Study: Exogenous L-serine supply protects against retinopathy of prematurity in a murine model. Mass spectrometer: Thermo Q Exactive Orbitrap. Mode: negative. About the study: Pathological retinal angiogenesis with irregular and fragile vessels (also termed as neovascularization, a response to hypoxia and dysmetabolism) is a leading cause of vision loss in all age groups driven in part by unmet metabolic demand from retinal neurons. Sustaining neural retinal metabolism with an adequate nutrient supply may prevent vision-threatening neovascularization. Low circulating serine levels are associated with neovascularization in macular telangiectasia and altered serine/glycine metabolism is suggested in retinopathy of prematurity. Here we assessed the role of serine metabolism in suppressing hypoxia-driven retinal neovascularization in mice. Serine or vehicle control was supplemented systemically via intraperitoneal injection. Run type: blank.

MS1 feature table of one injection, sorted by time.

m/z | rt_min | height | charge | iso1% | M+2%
279.9436 | 13.13 | 1.7e4 | - | - | -
357.9208 | 13.13 | 1.2e4 | - | - | -
140.0399 | 13.13 | 1.2e4 | - | - | -
179.0181 | 13.13 | 8.3e3 | - | - | -
742.0662 | 13.13 | 7.8e3 | - | - | -
88.0391 | 13.13 | 7.3e3 | - | - | -
272.0642 | 13.13 | 5.4e3 | - | - | -
174.0869 | 13.15 | 2.7e4 | - | - | -
340.9962 | 13.15 | 1.4e4 | - | - | -
387.1163 | 13.15 | 1.1e4 | - | - | -
229.0452 | 13.15 | 9.6e3 | - | - | -
391.9528 | 13.15 | 6.8e3 | - | - | -
313.1741 | 13.15 | 5.6e3 | - | - | -
184.9841 | 13.18 | 3.4e4 | - | - | -
336.0147 | 13.18 | 2.2e4 | - | - | -
176.9421 | 13.18 | 1.2e4 | - | - | -
399.9022 | 13.18 | 1.2e4 | - | - | -
340.9292 | 13.18 | 7.8e3 | - | - | -
142.0144 | 13.18 | 7.4e3 | - | - | -
94.9630 | 13.18 | 6.8e3 | - | - | -
239.9697 | 13.18 | 6.5e3 | - | - | -
223.0446 | 13.18 | 5.5e3 | - | - | -
94.9961 | 13.20 | 1.6e4 | - | - | -
314.0174 | 13.20 | 1.1e4 | - | - | -
262.9520 | 13.20 | 1.0e4 | - | - | -
219.0496 | 13.20 | 6.2e3 | - | - | -
102.0547 | 13.22 | 3.3e4 | - | - | -
341.1943 | 13.22 | 1.1e4 | - | - | -
163.0233 | 13.22 | 8.7e3 | - | - | -
319.9360 | 13.22 | 8.2e3 | - | - | -
379.9280 | 13.22 | 6.2e3 | - | - | -
373.9423 | 13.22 | 6.0e3 | - | - | -
356.8602 | 13.24 | 6.9e3 | - | - | -
244.0449 | 13.24 | 6.4e3 | - | - | -
306.9154 | 13.24 | 6.1e3 | - | - | -
280.1025 | 13.24 | 5.7e3 | - | - | -
261.0716 | 13.27 | 3.3e4 | - | - | -
262.0555 | 13.27 | 1.4e4 | - | - | -
408.8774 | 13.27 | 1.0e4 | - | - | -
275.0873 | 13.27 | 9.0e3 | - | - | -
293.1781 | 13.27 | 6.8e3 | - | - | -
374.8452 | 13.27 | 6.5e3 | - | - | -
224.8764 | 13.27 | 6.5e3 | - | - | -
390.9799 | 13.27 | 5.8e3 | - | - | -
296.9647 | 13.27 | 5.8e3 | - | - | -
80.9639 | 13.29 | 3.1e4 | - | - | -
147.0283 | 13.29 | 1.4e4 | - | - | -
189.0389 | 13.29 | 1.2e4 | - | - | -
176.9496 | 13.29 | 7.0e3 | - | - | -
486.1347 | 13.29 | 6.9e3 | - | - | -
188.0563 | 13.29 | 6.8e3 | - | - | -
133.9903 | 13.31 | 2.2e4 | - | - | -
201.0766 | 13.31 | 7.1e3 | - | - | -
200.0926 | 13.31 | 7.0e3 | - | - | -
232.9010 | 13.33 | 9.8e3 | - | - | -
285.0188 | 13.33 | 7.1e3 | - | - | -
275.0162 | 13.33 | 5.7e3 | - | - | -
134.0160 | 13.33 | 5.6e3 | - | - | -
94.9958 | 13.38 | 1.9e4 | - | - | -
429.0862 | 13.38 | 1.7e4 | - | - | -
604.0683 | 13.38 | 8.4e3 | - | - | -
190.0342 | 13.38 | 5.5e3 | - | - | -
176.9344 | 13.40 | 3.0e4 | - | - | -
175.9449 | 13.40 | 2.3e4 | - | - | -
236.9091 | 13.40 | 1.8e4 | - | - | -
258.9488 | 13.40 | 1.4e4 | - | - | -
137.9391 | 13.40 | 8.5e3 | - | - | -
118.9501 | 13.40 | 6.6e3 | - | - | -
353.2142 | 13.40 | 6.0e3 | - | - | -
236.9166 | 13.40 | 5.8e3 | - | - | -
216.9270 | 13.43 | 2.9e4 | - | - | -
313.8892 | 13.43 | 1.4e4 | - | - | -
93.0081 | 13.43 | 8.4e3 | - | - | -
173.0455 | 13.43 | 7.8e3 | - | - | -
225.0881 | 13.43 | 7.7e3 | - | - | -
203.0924 | 13.43 | 6.6e3 | - | - | -
119.0394 | 13.43 | 6.3e3 | - | - | -
341.2048 | 13.43 | 5.6e3 | - | - | -
92.0242 | 13.45 | 3.2e4 | - | - | -
108.0189 | 13.45 | 2.1e4 | - | - | -
149.0454 | 13.45 | 1.3e4 | - | - | -
254.9197 | 13.45 | 1.3e4 | - | - | -
289.1142 | 13.45 | 1.0e4 | - | - | -
166.0607 | 13.45 | 7.8e3 | - | - | -
183.0661 | 13.45 | 7.2e3 | - | - | -
106.0593 | 13.45 | 7.0e3 | - | - | -
499.1482 | 13.47 | 3.1e4 | 1 | 22 | -
513.1637 | 13.47 | 2.6e4 | 1 | 28 | -
276.8939 | 13.47 | 1.8e4 | - | - | -
176.9422 | 13.47 | 1.6e4 | - | - | -
96.0553 | 13.47 | 6.9e3 | - | - | -
238.8995 | 13.47 | 6.9e3 | - | - | -
338.8860 | 13.47 | 5.5e3 | - | - | -
104.0339 | 13.47 | 5.4e3 | - | - | -
183.9985 | 13.49 | 3.6e4 | - | - | -
485.1326 | 13.49 | 3.1e4 | - | - | -
294.8791 | 13.49 | 2.3e4 | - | - | -
253.9225 | 13.49 | 2.1e4 | 1 | 29 | -
196.9273 | 13.49 | 2.0e4 | - | - | -
116.9815 | 13.49 | 1.9e4 | - | - | -
194.9384 | 13.49 | 1.9e4 | - | - | -
157.0127 | 13.49 | 1.6e4 | - | - | -
390.8672 | 13.49 | 1.6e4 | - | - | -
348.9106 | 13.49 | 1.4e4 | - | - | -
471.1168 | 13.49 | 1.4e4 | - | - | -
314.8864 | 13.49 | 1.1e4 | - | - | -
136.9606 | 13.49 | 9.1e3 | - | - | -
420.0905 | 13.49 | 6.0e3 | - | - | -
238.9091 | 13.49 | 6.0e3 | - | - | -
236.9866 | 13.49 | 5.8e3 | - | - | -
256.9598 | 13.49 | 5.8e3 | - | - | -
563.1094 | 13.49 | 5.8e3 | - | - | -
270.9336 | 13.49 | 5.8e3 | - | - | -
134.8633 | 13.49 | 5.8e3 | - | - | -
235.9118 | 13.52 | 2.4e4 | - | - | -
198.9818 | 13.52 | 1.3e4 | - | - | -
149.0076 | 13.52 | 1.2e4 | - | - | -
334.8719 | 13.52 | 6.8e3 | - | - | -
193.0338 | 13.52 | 6.3e3 | - | - | -
370.8674 | 13.52 | 5.7e3 | - | - | -
94.9960 | 13.54 | 2.0e4 | - | - | -
246.9487 | 13.54 | 1.5e4 | - | - | -
156.9415 | 13.54 | 8.5e3 | - | - | -
372.8563 | 13.54 | 8.2e3 | - | - | -
95.9747 | 13.54 | 7.0e3 | - | - | -
345.1289 | 13.54 | 6.1e3 | - | - | -
327.1895 | 13.56 | 6.6e3 | - | - | -
332.8971 | 13.56 | 6.2e3 | - | - | -
322.9285 | 13.59 | 1.3e4 | - | - | -
267.0709 | 13.59 | 1.1e4 | - | - | -
174.0658 | 13.59 | 9.4e3 | - | - | -
298.0225 | 13.59 | 6.3e3 | - | - | -
119.0600 | 13.59 | 6.2e3 | - | - | -
199.0611 | 13.59 | 6.0e3 | - | - | -
209.0077 | 13.59 | 5.8e3 | - | - | -
172.0501 | 13.59 | 5.5e3 | - | - | -
419.0870 | 13.61 | 2.0e4 | - | - | -
156.9349 | 13.61 | 1.8e4 | - | - | -
107.0237 | 13.61 | 1.3e4 | - | - | -
160.0501 | 13.61 | 1.1e4 | - | - | -
306.0752 | 13.61 | 9.8e3 | - | - | -
133.0392 | 13.61 | 8.7e3 | - | - | -
554.1217 | 13.61 | 7.8e3 | - | - | -
248.0221 | 13.61 | 7.2e3 | - | - | -
204.0876 | 13.61 | 6.9e3 | - | - | -
211.0724 | 13.61 | 5.9e3 | - | - | -
204.0321 | 13.61 | 5.8e3 | - | - | -
226.9404 | 13.63 | 2.9e4 | - | - | -
306.0654 | 13.63 | 1.3e4 | - | - | -
148.9630 | 13.63 | 1.0e4 | - | - | -
709.1209 | 13.63 | 8.0e3 | - | - | -
78.3957 | 13.63 | 6.1e3 | - | - | -
229.0829 | 13.63 | 5.6e3 | - | - | -
80.9638 | 13.66 | 2.9e4 | - | - | -
190.9711 | 13.66 | 2.2e4 | - | - | -
655.1071 | 13.66 | 1.3e4 | - | - | -
649.0997 | 13.66 | 1.2e4 | - | - | -
122.9838 | 13.66 | 9.3e3 | - | - | -
731.1019 | 13.66 | 6.1e3 | - | - | -
272.0877 | 13.66 | 6.1e3 | - | - | -
78.9451 | 13.66 | 5.5e3 | - | - | -
244.0578 | 13.68 | 3.1e4 | - | - | -
293.9959 | 13.68 | 8.7e3 | - | - | -
372.9694 | 13.68 | 7.9e3 | - | - | -
672.0579 | 13.68 | 6.2e3 | - | - | -
294.9921 | 13.70 | 3.1e4 | - | - | -
132.0287 | 13.70 | 9.0e3 | - | - | -
152.0102 | 13.70 | 5.9e3 | - | - | -
154.9970 | 13.70 | 5.6e3 | - | - | -
361.0062 | 13.72 | 9.9e3 | - | - | -
280.0344 | 13.72 | 9.1e3 | - | - | -
87.0075 | 13.75 | 3.0e4 | - | - | -
129.0178 | 13.75 | 2.6e4 | - | - | -
161.0443 | 13.75 | 1.2e4 | - | - | -
277.0317 | 13.75 | 1.2e4 | - | - | -
108.0553 | 13.75 | 6.8e3 | - | - | -
135.0548 | 13.75 | 6.1e3 | - | - | -
221.0108 | 13.77 | 1.6e4 | - | - | -
201.0366 | 13.77 | 7.2e3 | - | - | -
502.9274 | 13.77 | 6.5e3 | - | - | -
299.0136 | 13.77 | 6.5e3 | - | - | -
88.5011 | 13.77 | 6.4e3 | - | - | -
106.0199 | 13.77 | 6.0e3 | - | - | -
119.0395 | 13.77 | 6.0e3 | - | - | -
106.0598 | 13.77 | 5.4e3 | - | - | -
112.0107 | 13.79 | 1.4e4 | - | - | -
193.0250 | 13.79 | 5.7e3 | - | - | -
147.0283 | 13.81 | 2.6e4 | - | - | -
191.0667 | 13.81 | 2.4e4 | - | - | -
156.9423 | 13.81 | 1.2e4 | - | - | -
463.9973 | 13.81 | 8.8e3 | - | - | -
99.0186 | 13.81 | 5.7e3 | - | - | -
117.0179 | 13.86 | 2.3e4 | - | - | -
222.0830 | 13.86 | 5.5e3 | - | - | -
241.0582 | 13.88 | 3.5e4 | - | - | -
191.0654 | 13.88 | 2.0e4 | - | - | -
97.0394 | 13.88 | 7.7e3 | - | - | -
266.0869 | 13.88 | 7.4e3 | - | - | -
163.0719 | 13.91 | 1.1e4 | - | - | -
112.0390 | 13.91 | 7.0e3 | - | - | -
